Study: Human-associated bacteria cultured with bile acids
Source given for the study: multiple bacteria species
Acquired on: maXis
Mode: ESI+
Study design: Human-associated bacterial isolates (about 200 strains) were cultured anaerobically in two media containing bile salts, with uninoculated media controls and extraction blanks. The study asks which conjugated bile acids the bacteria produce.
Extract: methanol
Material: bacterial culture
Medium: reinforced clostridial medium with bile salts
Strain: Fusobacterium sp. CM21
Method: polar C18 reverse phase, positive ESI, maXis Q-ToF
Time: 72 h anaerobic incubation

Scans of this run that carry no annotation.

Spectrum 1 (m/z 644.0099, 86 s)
- dominant (70-100%): 644.011
- minor (10-30%): 110.075 155.077 175.118 227.104 243.134 389.186 397.108 486.249 488.220 489.199 491.190 555.276 586.574

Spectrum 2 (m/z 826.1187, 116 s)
- dominant (70-100%): 622.029
- minor (10-30%): 188.072 205.098
- trace (0-10%): 146.059 189.075 190.071 331.955 466.103 533.562 623.028 624.033 639.307

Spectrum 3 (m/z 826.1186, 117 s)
- dominant (70-100%): 622.029
- major (30-70%): 188.070
- minor (10-30%): 205.096 623.035
- trace (0-10%): 189.074 206.103 540.002 622.111 624.032 643.999

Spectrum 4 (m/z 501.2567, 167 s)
- dominant (70-100%): 230.114
- minor (10-30%): 86.097 120.082 155.084 173.129 183.149 213.087 215.139 229.155 231.115 245.127 261.122 337.224 365.222

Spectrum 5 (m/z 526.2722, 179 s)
- dominant (70-100%): 229.155
- major (30-70%): 217.133 371.162
- minor (10-30%): 120.081 127.088 155.081 183.149 245.131 286.176 313.154 341.147 343.164 389.170 399.207

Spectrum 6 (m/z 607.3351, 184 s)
- dominant (70-100%): 230.114
- minor (10-30%): 136.077 183.149 185.166 213.087 213.159 231.118 245.128 337.223 365.219 594.324
- trace (0-10%): 133.062 252.136 338.232

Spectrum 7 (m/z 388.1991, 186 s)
- dominant (70-100%): 171.148 368.671
- major (30-70%): 120.079 199.144 311.142 369.168
- minor (10-30%): 300.101 320.148 346.673 359.173 359.681 360.167 361.663 384.672

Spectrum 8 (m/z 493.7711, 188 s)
- dominant (70-100%): 136.074
- major (30-70%): 116.072 183.150 217.132 235.144 245.127 263.141 337.224 399.206
- minor (10-30%): 166.089 185.162 246.130 365.225 397.690

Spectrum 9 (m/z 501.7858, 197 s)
- dominant (70-100%): 229.155
- major (30-70%): 213.162 217.133 383.226 399.210
- minor (10-30%): 86.097 136.074 155.083 183.153 185.167 286.174 287.186 384.231 410.251

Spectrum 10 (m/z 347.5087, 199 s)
- dominant (70-100%): 86.096 317.125
- major (30-70%): 99.082 136.076 149.018 179.022 188.069 201.129 213.024 278.065 281.908 316.905 335.119 345.112

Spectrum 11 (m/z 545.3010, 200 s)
- dominant (70-100%): 173.128 229.155 383.227
- major (30-70%): 201.124 286.180 300.189
- minor (10-30%): 116.072 136.075 155.085 183.152 230.158 384.226 453.205 463.259

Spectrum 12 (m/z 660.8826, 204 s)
- dominant (70-100%): 344.180
- major (30-70%): 197.125 227.104 583.324
- minor (10-30%): 86.097 199.109 229.120 295.188 296.196 345.185 355.044 395.268 455.258
- trace (0-10%): 555.318

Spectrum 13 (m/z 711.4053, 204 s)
- dominant (70-100%): 344.185
- major (30-70%): 227.104 229.120 496.318 583.318
- minor (10-30%): 86.095 199.106 345.184 369.253 397.241 454.225 478.299 497.310 584.326

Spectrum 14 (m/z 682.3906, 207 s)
- dominant (70-100%): 360.193
- major (30-70%): 115.085 197.130 361.195
- minor (10-30%): 129.101 173.131 263.145 296.193 585.671 593.336 622.029 635.350 636.350 641.378

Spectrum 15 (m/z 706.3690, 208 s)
- dominant (70-100%): 230.114 411.228
- major (30-70%): 86.096 200.139 337.221 632.991
- minor (10-30%): 110.070 136.077 245.117 252.151 365.213 399.208 574.297 601.305

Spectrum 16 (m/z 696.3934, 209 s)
- dominant (70-100%): 245.111
- major (30-70%): 200.140
- minor (10-30%): 120.082 136.078 228.138 246.114 342.180 355.171 455.265 472.289 583.332 584.329 620.341 682.408

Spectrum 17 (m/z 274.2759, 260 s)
- dominant (70-100%): 274.274
- minor (10-30%): 106.087 131.001 158.927 212.243 214.117
- trace (0-10%): 133.004 141.983 166.058 176.940 184.074 200.932 222.945 232.940

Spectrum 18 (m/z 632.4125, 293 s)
- dominant (70-100%): 355.264
- minor (10-30%): 356.268 373.273 431.278 447.242 465.254
- trace (0-10%): 245.154 337.255 357.273 374.276 432.279 448.244 466.257 483.264

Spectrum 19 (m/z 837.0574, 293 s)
- dominant (70-100%): 431.277
- minor (10-30%): 432.280
- trace (0-10%): 355.264 356.265 373.274 374.277 426.321 433.284 449.288 450.290 632.412

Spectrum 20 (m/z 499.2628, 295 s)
- dominant (70-100%): 453.258
- minor (10-30%): 454.261 471.264
- trace (0-10%): 129.066 175.149 368.191 380.206 409.183 417.243 425.217 435.225 445.240 447.231 448.232

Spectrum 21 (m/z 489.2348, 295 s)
- dominant (70-100%): 431.276 447.245 465.254
- major (30-70%): 80.947 411.227 429.229 453.260
- minor (10-30%): 199.153 355.263 448.237 456.746 466.262 483.273 489.237

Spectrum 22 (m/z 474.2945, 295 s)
- dominant (70-100%): 355.262 431.276
- major (30-70%): 432.284 447.244 465.253
- minor (10-30%): 356.267 433.286 448.249 466.254
- trace (0-10%): 224.125 337.249 338.253 357.265 449.297

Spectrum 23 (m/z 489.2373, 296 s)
- dominant (70-100%): 447.245 465.253
- major (30-70%): 80.948 431.273 453.262
- minor (10-30%): 145.099 347.075 411.221 420.227 429.236 432.278 433.253 457.252 466.269

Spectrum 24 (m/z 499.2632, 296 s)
- dominant (70-100%): 453.261
- major (30-70%): 454.263
- minor (10-30%): 355.262 435.250
- trace (0-10%): 207.058 364.095 415.235 436.241 437.253 455.278 456.252 457.735 466.245 471.266

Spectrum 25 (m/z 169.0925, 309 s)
- dominant (70-100%): 84.959
- minor (10-30%): 88.951 102.971 112.963 112.996 122.045 131.003 139.127
- trace (0-10%): 140.127

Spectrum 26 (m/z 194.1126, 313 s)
- dominant (70-100%): 135.045
- major (30-70%): 107.049
- minor (10-30%): 77.037 136.050
- trace (0-10%): 79.052 84.959 85.988 98.061 119.949 124.115 137.965 143.033 151.045 154.950

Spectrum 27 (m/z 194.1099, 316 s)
- dominant (70-100%): 135.044
- major (30-70%): 107.049
- trace (0-10%): 90.900 96.046 107.924 135.112 140.950 147.014 151.070 152.104

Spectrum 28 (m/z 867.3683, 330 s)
- dominant (70-100%): 453.167
- major (30-70%): 454.170
- minor (10-30%): 162.917 228.932 273.093 288.924 292.874 297.115 313.153 362.910 372.828 384.750 491.039 758.962

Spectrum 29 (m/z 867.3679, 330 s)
- dominant (70-100%): 453.170
- minor (10-30%): 454.168 455.165
- trace (0-10%): 158.964 170.037 354.889 410.890 476.228 563.100 580.309 586.048 618.701 772.212 803.971

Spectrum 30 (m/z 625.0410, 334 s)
- dominant (70-100%): 622.029
- minor (10-30%): 540.004 623.030
- trace (0-10%): 267.945 269.933 289.946 393.972 413.980 415.970 455.990 457.981 475.992 477.989 558.013

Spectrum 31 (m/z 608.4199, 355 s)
- dominant (70-100%): 357.279
- major (30-70%): 358.282
- minor (10-30%): 431.248 449.257 467.268
- trace (0-10%): 149.133 247.171 339.273 359.287 412.274 432.249 450.262 468.274 608.421

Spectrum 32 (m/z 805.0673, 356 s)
- dominant (70-100%): 415.282
- minor (10-30%): 416.286 433.292
- trace (0-10%): 357.279 358.284 417.288 434.295 608.419 608.921 609.422

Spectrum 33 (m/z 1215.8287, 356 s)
- dominant (70-100%): 823.539
- major (30-70%): 824.542
- minor (10-30%): 825.545 829.557
- trace (0-10%): 431.258 437.265 826.549 827.546 830.557

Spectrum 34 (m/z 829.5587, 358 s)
- dominant (70-100%): 437.262
- minor (10-30%): 415.283 437.190 438.266 829.561
- trace (0-10%): 339.286 416.284 435.245 439.260 627.398 708.458 757.509 825.540 827.543

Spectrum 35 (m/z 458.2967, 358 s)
- dominant (70-100%): 415.283
- major (30-70%): 416.287
- minor (10-30%): 433.300 449.267
- trace (0-10%): 153.085 195.131 204.925 211.151 320.912 357.287 358.281 431.251 434.296 450.253

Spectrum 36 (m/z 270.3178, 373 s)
- dominant (70-100%): 270.316
- major (30-70%): 186.225
- trace (0-10%): 98.979 100.078 177.010 187.229 222.143 254.243

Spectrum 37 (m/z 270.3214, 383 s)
- dominant (70-100%): 184.206 186.220
- major (30-70%): 82.076 158.189 214.257
- minor (10-30%): 135.007 157.107 189.026 191.131 212.108

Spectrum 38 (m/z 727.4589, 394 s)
- dominant (70-100%): 727.462
- minor (10-30%): 107.042 158.960 200.956 320.867 377.891 378.983 390.917 437.203 444.203 462.228 554.019 617.035 690.963

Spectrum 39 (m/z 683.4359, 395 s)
- dominant (70-100%): 683.438
- trace (0-10%): 125.000 138.122 226.952 252.896 254.903 263.243 317.206 345.228 350.228 421.240 462.887 470.894 500.137

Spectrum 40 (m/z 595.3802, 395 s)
- dominant (70-100%): 595.378
- minor (10-30%): 184.888 252.877
- trace (0-10%): 172.073 265.181 312.327 355.057 404.274 409.101 505.993 519.382 561.299 592.363 592.875

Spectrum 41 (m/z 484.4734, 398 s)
- dominant (70-100%): 228.234
- major (30-70%): 283.265 484.469
- minor (10-30%): 102.089 228.270 246.242 255.233 256.262 284.258
- trace (0-10%): 88.076 123.085 200.201 349.926 438.268

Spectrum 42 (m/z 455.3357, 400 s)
- dominant (70-100%): 455.336
- minor (10-30%): 184.889
- trace (0-10%): 80.947 90.976 101.063 164.933 224.015 252.870 280.227 315.207 317.210 318.867 344.233 367.363

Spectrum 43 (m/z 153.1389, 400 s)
- dominant (70-100%): 153.141
- minor (10-30%): 96.081
- trace (0-10%): 93.042 94.062 98.084 108.067 112.097 125.106

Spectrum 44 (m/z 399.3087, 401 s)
- dominant (70-100%): 399.307
- minor (10-30%): 93.069 99.051 227.148
- trace (0-10%): 121.102 128.954 179.047 202.899 226.871 261.078 264.933 320.703 329.209 335.300

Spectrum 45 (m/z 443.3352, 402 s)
- dominant (70-100%): 443.330
- minor (10-30%): 169.035 264.861 385.222
- trace (0-10%): 107.082 168.027 215.039 227.941 251.109 255.232 318.084 355.220

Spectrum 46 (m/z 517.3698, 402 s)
- dominant (70-100%): 517.371
- major (30-70%): 128.954
- minor (10-30%): 184.889 252.886
- trace (0-10%): 82.945 83.059 148.979 220.892 226.953 283.263 289.097 450.976 500.376 514.511

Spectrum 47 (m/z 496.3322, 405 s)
- dominant (70-100%): 158.966 496.329
- major (30-70%): 90.977
- minor (10-30%): 83.064 226.954 362.922 429.338
- trace (0-10%): 184.893 226.984 242.849 308.154 316.201 437.209 493.346

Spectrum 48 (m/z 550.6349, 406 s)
- dominant (70-100%): 550.631
- minor (10-30%): 298.353
- trace (0-10%): 128.956 218.918 226.223 236.058 267.194 327.162 331.207 345.234 378.226 391.070 439.873 507.378

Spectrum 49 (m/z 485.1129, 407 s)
- dominant (70-100%): 485.116
- major (30-70%): 80.946 90.973 184.976 200.872 437.261
- minor (10-30%): 96.092 149.023 184.888 200.956 228.235 347.899 350.087 383.195

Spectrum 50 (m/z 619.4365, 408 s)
- dominant (70-100%): 540.016 619.443
- major (30-70%): 331.952 413.975 475.997 477.990
- minor (10-30%): 290.933 311.945 374.957 391.974 393.971 558.010 558.162 617.179

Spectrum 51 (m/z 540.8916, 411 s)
- dominant (70-100%): 200.952
- major (30-70%): 256.265 283.261 284.297 311.294 312.299
- minor (10-30%): 257.265 284.269
- trace (0-10%): 81.075 106.087 158.967 226.872 226.952 255.095

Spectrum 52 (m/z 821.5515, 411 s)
- dominant (70-100%): 821.560
- minor (10-30%): 158.962 200.959 299.064 352.913 377.241 546.967 606.859 736.975 737.787
- trace (0-10%): 139.072 201.953 256.972 276.949

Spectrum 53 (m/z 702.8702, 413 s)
- dominant (70-100%): 226.952
- major (30-70%): 158.964
- minor (10-30%): 90.978
- trace (0-10%): 111.041 192.975 227.952 235.132 282.073 296.940 302.864 358.853 430.833 434.919 541.083

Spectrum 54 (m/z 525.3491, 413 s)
- dominant (70-100%): 525.351
- major (30-70%): 252.876 523.603
- minor (10-30%): 83.061 90.978 127.143 184.889 253.874 256.271 265.272 299.137 522.593 523.352 523.491

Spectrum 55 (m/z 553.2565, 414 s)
- dominant (70-100%): 553.257
- major (30-70%): 550.629
- minor (10-30%): 419.182 551.629
- trace (0-10%): 128.957 216.918 226.952 298.745 345.235 395.237 403.314 420.188 427.211 439.317

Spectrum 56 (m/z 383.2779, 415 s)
- dominant (70-100%): 383.276
- trace (0-10%): 170.071 181.085 237.110 239.118 244.860 254.174 268.268 272.954 313.165 317.205 343.133 352.158

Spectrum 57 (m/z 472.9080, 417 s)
- dominant (70-100%): 200.953
- major (30-70%): 471.328
- minor (10-30%): 80.950 83.066 188.058 269.007 336.983 470.302
- trace (0-10%): 129.987 152.112 168.985 172.065 205.040 471.258

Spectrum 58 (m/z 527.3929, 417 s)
- dominant (70-100%): 527.391
- minor (10-30%): 184.892
- trace (0-10%): 90.976 184.980 240.018 252.877 283.261 320.863 326.958 460.278 477.230 489.413 524.535 525.360

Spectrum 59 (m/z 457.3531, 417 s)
- dominant (70-100%): 457.351
- trace (0-10%): 161.080 184.893 194.936 200.135 207.099 252.878 254.977 272.982 315.157 389.160 438.251 455.266 455.334

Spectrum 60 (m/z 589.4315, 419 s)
- dominant (70-100%): 589.429
- trace (0-10%): 90.978 174.952 183.015 184.887 234.975 249.917 252.870 287.143 315.194 355.397 437.227 587.506 587.557

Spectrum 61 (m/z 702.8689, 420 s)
- dominant (70-100%): 226.952
- major (30-70%): 158.965
- minor (10-30%): 90.976 227.954 294.940
- trace (0-10%): 226.878 294.864 304.981 362.923 425.893 430.838 430.910 456.957 701.355

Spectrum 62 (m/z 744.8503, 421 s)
- dominant (70-100%): 200.953
- major (30-70%): 336.929
- minor (10-30%): 158.965 226.954 404.911
- trace (0-10%): 83.060 128.953 200.904 337.931 402.954 469.129 520.836 685.542 700.982

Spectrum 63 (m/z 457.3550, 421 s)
- dominant (70-100%): 457.349
- major (30-70%): 184.889
- trace (0-10%): 82.943 120.002 158.964 178.171 190.097 228.233 283.265 315.156 333.206 420.317 436.426 455.258

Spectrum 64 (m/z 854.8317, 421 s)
- dominant (70-100%): 310.929
- major (30-70%): 174.951 378.915 446.901 852.579
- minor (10-30%): 158.967 200.953 226.953 227.954 242.938 311.925 362.926 514.894 850.843

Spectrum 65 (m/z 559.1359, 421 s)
- dominant (70-100%): 559.134
- major (30-70%): 158.966 226.955
- minor (10-30%): 90.979 216.927 311.295 357.153
- trace (0-10%): 227.042 227.957 264.931 283.256 299.071 329.189 526.296
